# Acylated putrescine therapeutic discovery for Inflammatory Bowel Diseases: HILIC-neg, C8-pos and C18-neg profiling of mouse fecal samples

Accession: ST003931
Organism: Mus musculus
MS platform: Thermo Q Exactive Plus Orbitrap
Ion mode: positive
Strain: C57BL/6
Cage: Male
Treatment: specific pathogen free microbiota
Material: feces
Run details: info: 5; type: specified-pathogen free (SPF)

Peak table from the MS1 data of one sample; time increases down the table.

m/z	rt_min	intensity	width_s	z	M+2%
662.623	10.31	1.4e6	4	1	13
727.566	10.31	7.1e5	4	1	17
669.537	10.31	6.7e5	4	1	16
613.571	10.31	5.8e5	3	-	-
863.674	10.31	4.2e5	4	1	-
614.574	10.31	3.8e5	4	1	-
630.597	10.31	3.4e5	3	1	-
912.765	10.33	4.3e5	6	1	-
917.720	10.33	5.1e5	7	1	21
686.643	10.35	7.9e5	4	1	14
664.660	10.35	7.5e5	4	1	-
910.750	10.38	3.3e5	6	-	-
915.706	10.38	2.5e5	6	1	-
788.711	10.42	3.2e5	5	-	-
894.724	10.43	7.2e5	5	1	6
637.613	10.44	3.9e5	3	1	16
659.595	10.44	6.3e5	4	1	12
766.728	10.44	2.7e5	5	1	15
893.721	10.45	1.1e6	5	-	-
888.765	10.45	1.1e6	4	1	22
583.464	10.45	1.4e6	6	1	11
576.550	10.45	9.7e5	4	1	13
567.490	10.45	7.8e5	7	1	12
666.676	10.45	6.9e5	4	1	13
463.430	10.45	2.8e5	5	1	-
688.658	10.46	4.1e5	5	-	-
828.687	10.46	9.6e5	3	1	18
1023.767	10.46	7.7e5	5	1	8
835.600	10.46	6.7e5	4	1	22
690.582	10.46	4.4e5	4	1	-
817.611	10.46	3.0e5	5	1	-
665.664	10.47	5.4e5	4	-	-
1022.764	10.48	1.3e6	5	-	-
664.660	10.48	1.2e6	4	-	-
686.642	10.48	4.4e5	4	1	-
662.624	10.50	3.4e5	4	1	19
667.579	10.51	2.5e5	3	1	-
886.750	10.53	3.0e5	5	-	-
612.594	10.53	2.5e5	4	-	-
700.658	10.53	7.5e5	5	1	-
678.676	10.53	6.4e5	5	1	-
919.737	10.54	2.8e5	8	1	23
550.556	10.56	9.5e5	5	1	8
555.512	10.56	4.3e5	4	1	-
869.723	10.58	4.4e5	4	1	20
864.766	10.59	3.6e5	4	1	-
638.588	10.59	2.6e5	3	1	-
576.572	10.61	5.7e5	6	1	12
581.527	10.61	4.3e5	5	1	-
754.650	10.63	1.6e6	4	1	16
702.674	10.63	1.4e6	4	1	-
759.605	10.63	1.0e6	4	1	18
775.579	10.63	2.7e5	4	-	-
836.656	10.64	7.3e5	4	1	21
841.611	10.64	7.3e5	4	1	20
1058.762	10.64	3.3e5	6	1	-
768.665	10.64	2.8e5	3	1	-
832.241	10.65	1.6e6	4	1	64
1037.783	10.65	1.4e6	5	1	8
666.582	10.66	4.5e5	5	1	13
700.658	10.67	5.1e5	4	-	-
727.622	10.67	4.2e5	4	1	-
722.666	10.67	2.8e5	3	1	-
678.676	10.68	1.3e6	4	1	-
890.781	10.69	4.4e5	4	-	-
895.737	10.70	5.5e5	4	1	16
891.785	10.70	2.6e5	4	-	-
912.766	10.74	5.8e5	4	1	25
917.721	10.74	4.0e5	4	1	-
832.715	10.74	3.3e5	4	1	-
826.671	10.76	8.4e5	4	1	18
661.611	10.76	2.7e5	5	1	-
833.584	10.77	4.9e5	4	1	28
1050.795	10.83	3.2e5	6	1	-
687.627	10.83	3.8e5	5	1	17
716.669	10.84	4.1e5	4	1	19
721.626	10.84	2.9e5	4	1	14
715.600	10.85	3.6e5	6	1	-
397.383	10.85	3.0e5	7	-	-
766.650	10.87	3.1e5	4	1	-
771.605	10.87	3.0e5	4	1	-
808.776	10.87	5.9e5	5	1	17
893.721	10.87	2.8e5	5	1	-
888.766	10.88	3.3e5	5	1	25
830.758	10.89	8.7e5	5	1	-
773.621	10.96	1.2e6	3	1	18
789.595	10.96	3.5e5	3	1	20
768.666	10.97	1.2e6	4	1	16
740.676	10.97	3.0e5	6	1	17
782.681	10.97	2.5e5	3	1	-
914.781	10.99	3.4e5	4	1	28
578.587	10.99	2.6e5	7	-	-
718.680	11.00	4.0e5	4	1	-
730.683	11.00	2.8e5	4	1	23
399.252	11.00	3.0e5	5	-	-
721.625	11.01	1.1e6	3	1	-
854.681	11.01	6.6e5	5	1	20
840.602	11.01	3.6e5	6	-	-
509.363	11.01	2.6e5	3	1	-
853.681	11.01	7.1e5	5	-	-
467.316	11.01	2.6e5	4	-	-
603.441	11.01	2.6e5	4	1	-
645.488	11.02	3.5e5	3	1	13
535.378	11.02	3.3e5	3	1	-
713.551	11.02	3.2e5	3	1	-
425.305	11.02	2.7e5	5	1	-
843.617	11.02	3.6e5	6	-	-
897.694	11.04	1.1e6	4	1	23
882.734	11.10	6.9e5	3	1	23
857.585	11.10	3.5e5	4	-	-
887.689	11.11	6.4e5	4	1	22
689.642	11.13	3.3e5	4	1	18
711.605	11.14	6.0e5	6	1	15
409.383	11.14	4.6e5	5	1	-
278.245	11.17	3.4e5	27	-	-
873.695	11.18	5.8e5	4	1	21
495.308	11.18	3.1e5	10	-	-
868.739	11.18	6.8e5	4	1	23
906.260	11.19	9.5e5	3	1	77
330.337	11.25	6.5e5	59	1	-
822.712	11.27	3.7e5	3	1	17
827.668	11.27	2.8e5	4	1	-
829.708	11.27	2.6e5	3	1	21
768.707	11.29	6.4e5	6	1	15
773.663	11.29	3.1e5	6	-	-
856.740	11.30	2.9e5	3	1	-
844.739	11.31	6.8e5	3	1	18
849.695	11.31	4.4e5	3	1	15
687.605	11.31	2.7e5	4	1	19
711.605	11.37	8.3e5	3	1	-
706.650	11.38	1.5e6	3	1	-
409.383	11.38	5.7e5	5	1	-
713.619	11.39	3.4e5	5	1	15
884.770	11.40	1.3e6	4	1	23
891.684	11.40	1.1e6	4	1	26
780.665	11.41	6.8e5	3	1	18
787.579	11.42	4.1e5	3	1	26
782.723	11.42	7.2e5	5	1	-
787.678	11.42	3.4e5	3	1	-
789.688	11.44	4.1e5	3	1	15
784.732	11.45	1.0e6	5	1	18
820.739	11.45	2.5e5	6	1	-
863.710	11.45	2.5e5	3	1	29
858.754	11.46	6.2e5	4	1	-
912.791	11.47	1.5e6	4	1	-
938.794	11.47	3.3e5	4	-	-
920.704	11.47	3.0e5	5	-	-
879.743	11.49	3.3e5	3	1	-
937.796	11.49	2.5e5	4	-	-
851.710	11.53	8.0e5	4	1	19
664.603	11.53	2.6e5	3	-	-
696.664	11.54	5.2e5	3	1	18
884.771	11.55	4.0e5	4	1	-
889.726	11.55	2.5e5	3	1	24
801.694	11.57	5.1e5	3	1	18
796.739	11.59	1.3e6	4	1	22
786.747	11.59	3.5e5	4	1	28
863.691	11.62	1.2e6	4	1	25
894.734	11.62	8.6e5	4	1	-
691.620	11.63	2.7e5	6	-	-
722.680	11.64	2.5e5	4	1	-
431.352	11.64	3.0e5	5	1	-
847.657	11.65	1.6e6	4	1	17
842.702	11.65	1.3e6	5	1	21
825.675	11.65	9.2e5	4	1	-
690.618	11.65	5.6e5	6	-	-
713.620	11.65	5.6e5	4	1	-
381.351	11.65	4.5e5	4	1	-
695.573	11.65	2.9e5	4	1	-
846.650	11.65	2.6e5	3	-	-
856.716	11.65	2.6e5	5	1	25
980.278	11.66	9.5e5	3	1	85
704.634	11.66	5.9e5	4	1	-
683.573	11.66	4.6e5	8	1	16
658.649	11.66	3.5e5	3	1	-
709.589	11.66	3.5e5	2	1	-
802.764	11.67	2.7e5	4	1	20
822.755	11.68	6.0e5	5	1	-
860.770	11.68	5.0e5	3	1	-
902.798	11.69	5.8e5	3	-	-
940.808	11.69	3.0e5	3	1	28
834.827	11.70	2.5e5	4	-	-
383.367	11.71	3.3e5	4	-	-
678.618	11.72	1.1e6	8	1	-
811.758	11.73	5.4e5	6	-	-
810.755	11.74	1.0e6	5	-	-
815.709	11.74	3.2e5	5	1	-
862.786	11.74	1.4e6	4	1	20
869.700	11.74	7.0e5	4	1	23
924.801	11.77	6.3e5	4	1	23
891.741	11.77	3.5e5	3	1	24
682.650	11.77	2.7e5	6	1	23
929.756	11.78	3.0e5	4	-	-
369.351	11.80	1.2e6	4	1	-
671.573	11.80	1.2e6	3	1	15
890.808	11.82	7.2e5	4	-	-
883.735	11.84	2.9e5	4	1	-
675.607	11.88	4.3e5	4	1	20
718.649	11.88	3.1e5	5	1	-
713.563	11.88	5.1e5	3	1	17
